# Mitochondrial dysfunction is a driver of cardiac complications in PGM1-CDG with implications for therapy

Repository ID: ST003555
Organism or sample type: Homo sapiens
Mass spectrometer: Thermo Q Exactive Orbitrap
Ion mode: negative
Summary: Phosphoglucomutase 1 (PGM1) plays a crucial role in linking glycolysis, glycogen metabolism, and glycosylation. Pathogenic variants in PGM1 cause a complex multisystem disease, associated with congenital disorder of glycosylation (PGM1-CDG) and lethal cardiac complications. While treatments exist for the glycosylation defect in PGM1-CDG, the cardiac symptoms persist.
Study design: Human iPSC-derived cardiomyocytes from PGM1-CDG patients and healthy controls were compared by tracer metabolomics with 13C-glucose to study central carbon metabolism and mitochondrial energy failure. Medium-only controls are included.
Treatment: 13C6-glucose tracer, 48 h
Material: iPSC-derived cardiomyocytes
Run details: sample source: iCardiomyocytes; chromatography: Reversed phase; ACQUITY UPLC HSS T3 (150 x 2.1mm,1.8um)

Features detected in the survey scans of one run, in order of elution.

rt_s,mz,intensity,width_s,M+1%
2065,212.129,5.2e5,9,-
2065,96.970,7.0e5,36,-
2066,155.002,9.7e5,27,-
2068,113.022,5.7e6,34,-
2068,316.978,6.4e5,16,-
2069,87.045,1.3e7,12,-
2069,130.944,1.2e7,31,1
2069,132.924,2.7e6,55,-
2070,116.929,5.9e6,72,-
2070,99.006,1.7e6,27,-
2070,185.043,1.2e6,21,-
2070,169.012,9.5e5,24,-
2070,240.122,5.3e5,20,-
2070,181.010,4.7e6,17,5
2070,204.971,1.0e6,10,-
2070,166.994,7.7e5,13,-
2070,195.025,6.7e5,16,-
2070,176.976,5.2e5,12,-
2070,178.973,4.7e5,13,-
2070,183.027,4.3e5,23,-
2071,127.001,9.4e6,3,-
2071,218.986,9.1e5,10,-
2072,171.028,4.5e5,26,-
2072,398.982,4.3e5,12,-
2072,112.986,7.0e5,38,-
2072,286.973,4.7e5,7,-
2072,232.965,4.3e5,10,-
2073,251.051,1.9e6,19,8
2073,221.002,8.0e5,9,-
2073,249.033,6.5e5,10,-
2073,275.010,6.2e5,9,-
2073,291.043,5.5e5,10,-
2074,169.048,4.3e6,30,-
2074,303.004,2.1e6,8,6
2074,235.017,1.6e6,10,-
2074,246.981,1.6e6,9,-
2074,141.014,7.2e5,8,-
2074,288.989,6.5e5,8,-
2074,116.973,5.2e5,21,-
2074,361.010,5.0e5,9,-
2074,279.007,4.3e5,10,-
2074,127.001,1.2e7,17,-
2074,248.997,1.6e6,11,7
2074,317.020,1.4e6,8,9
2074,157.012,6.7e5,27,-
2074,328.984,5.3e5,9,-
2074,155.033,5.1e5,28,-
2074,264.016,4.8e5,14,-
2076,385.007,8.3e5,8,-
2076,263.012,8.1e6,12,-
2076,345.015,7.7e6,12,10
2076,277.028,2.7e6,13,8
2076,330.999,2.0e6,12,9
2076,413.003,9.8e5,9,9
2076,443.014,7.0e5,9,-
2076,501.019,6.8e5,9,15
2076,373.046,4.6e5,9,-
2077,127.001,1.1e7,3,-
2077,209.004,3.3e6,26,-
2077,333.054,1.1e6,16,15
2077,359.030,9.7e5,12,12
2077,403.021,8.3e5,12,17
2077,583.023,7.5e5,8,15
2077,497.061,5.4e5,13,21
2077,441.034,5.1e5,10,-
2077,471.009,5.3e5,10,-
2077,358.994,4.8e5,16,-
2078,427.019,3.0e6,13,11
2078,567.028,1.5e6,12,16
2078,415.057,8.0e5,14,21
2078,553.012,5.7e5,11,15
2078,665.025,5.1e5,9,-
2078,276.991,4.4e5,21,-
2079,509.022,8.9e5,13,15
2079,291.007,4.9e6,21,-
2079,306.026,2.8e6,18,19
2079,591.025,4.7e5,10,18
2079,127.997,4.4e5,23,-
2080,87.045,1.2e7,8,-
2080,485.024,1.9e6,13,14
2080,731.032,6.1e5,12,21
2080,373.010,3.5e6,17,11
2080,551.033,3.1e6,15,17
2080,633.036,1.6e6,13,22
2080,537.017,1.0e6,15,-
2080,649.030,9.4e5,13,20
2080,619.020,6.3e5,13,16
2081,469.029,8.1e6,16,13
2081,455.013,1.9e6,16,-
2081,715.038,1.0e6,12,21
2082,130.944,9.8e6,5,-
2082,142.020,7.5e6,10,2
2082,119.035,3.1e6,9,-
2083,130.944,8.8e6,2,-
2086,130.944,8.8e6,3,-
2086,141.020,9.3e5,10,-
2087,87.045,1.0e7,15,-
2088,130.944,9.0e6,2,-
2089,127.001,8.6e6,4,-
2091,127.001,7.8e6,5,-
2092,130.944,8.5e6,20,-
2092,119.035,2.9e6,6,-
2094,320.996,5.0e5,14,-
2097,141.020,6.0e5,14,-
2098,365.031,1.1e6,12,13
2098,447.035,6.3e5,10,-
2098,299.005,4.7e5,5,-
2098,481.983,4.9e5,34,-
2099,127.001,5.7e6,11,-
2099,119.035,3.1e6,8,-
2101,299.005,1.0e6,3,-
2102,187.010,7.8e5,18,-
2102,201.026,1.2e7,18,6
2102,283.028,3.0e6,15,5
2102,156.991,1.6e6,42,-
2102,202.026,1.5e6,18,15
2102,399.979,6.6e5,70,11
2102,398.982,5.9e5,43,-
2104,174.934,4.3e5,15,-
2104,254.371,1.9e6,17,-
2105,221.958,4.5e5,5,-
2106,381.009,5.4e5,24,-
2106,303.986,5.2e5,29,-
2108,119.035,3.2e6,7,-
2108,345.996,4.9e5,28,-
2113,103.920,4.9e5,26,-
2114,189.980,5.5e5,34,-
2115,221.983,4.1e6,25,6
2115,235.999,2.0e6,25,6
2115,261.998,4.4e5,25,-
2116,201.958,5.9e5,36,-
2116,263.993,7.0e6,26,8
2116,299.005,2.3e6,31,-
2116,314.978,1.9e6,29,-
2116,390.964,5.1e5,21,12
2118,231.978,8.0e5,28,18
2119,207.968,2.5e6,28,-
2119,218.960,1.0e6,27,-
2119,249.978,5.3e6,27,7
2119,291.988,1.6e6,28,-
2119,230.980,1.2e6,28,-
2119,235.963,7.2e5,27,-
2121,87.045,6.4e6,2,-
2121,392.964,4.6e5,46,-
2121,202.987,1.4e6,40,-
2121,233.979,1.2e6,29,-
2121,220.996,4.3e5,34,-
2122,87.045,5.9e6,3,-
2123,393.963,7.8e5,51,-
2126,87.045,6.0e6,10,-
2126,159.939,6.3e5,48,-
2130,115.921,9.7e6,16,-
2130,158.939,5.5e6,30,-
2130,119.035,3.0e6,6,-
2135,119.035,3.1e6,4,-
2138,87.045,5.5e6,9,-
2138,116.929,4.7e6,3,-
2140,130.944,4.6e6,5,-
2142,115.921,1.1e7,13,-
2142,236.971,7.6e6,40,-
2146,119.035,3.2e6,6,-
2147,87.045,5.1e6,9,-
2147,116.929,5.0e6,9,-
2147,130.944,4.7e6,16,-
2154,119.035,3.6e6,8,-
2155,158.939,2.8e6,2,-
2160,158.939,2.8e6,7,-
2161,116.929,5.5e6,15,-
2162,119.035,3.1e6,8,-
2166,115.921,1.1e7,2,-
2166,87.045,4.4e6,4,-
2167,141.017,1.6e7,5,-
2170,116.929,6.0e6,2,-
2170,156.013,2.2e6,23,-
2176,116.929,6.3e6,10,-
2179,254.371,9.0e5,11,-
2180,119.035,3.3e6,4,-
2182,116.929,6.7e6,4,-
2182,130.944,4.3e6,5,-
2182,119.035,3.1e6,6,-
2187,158.939,3.0e6,7,-
2187,221.958,2.3e6,89,-
2190,119.035,3.3e6,5,-
2193,115.921,9.2e6,4,-
2193,116.929,6.3e6,4,-
2193,119.035,2.9e6,2,-
2193,158.939,2.6e6,7,-
2195,119.035,3.1e6,5,-
2198,116.929,6.4e6,7,-
2201,119.035,3.4e6,7,-
2203,235.979,5.8e5,2,-
2204,141.017,1.4e7,3,-
2206,141.017,1.4e7,2,-
2208,141.017,1.4e7,4,-
2208,119.035,3.7e6,8,-
2216,115.921,8.7e6,6,-
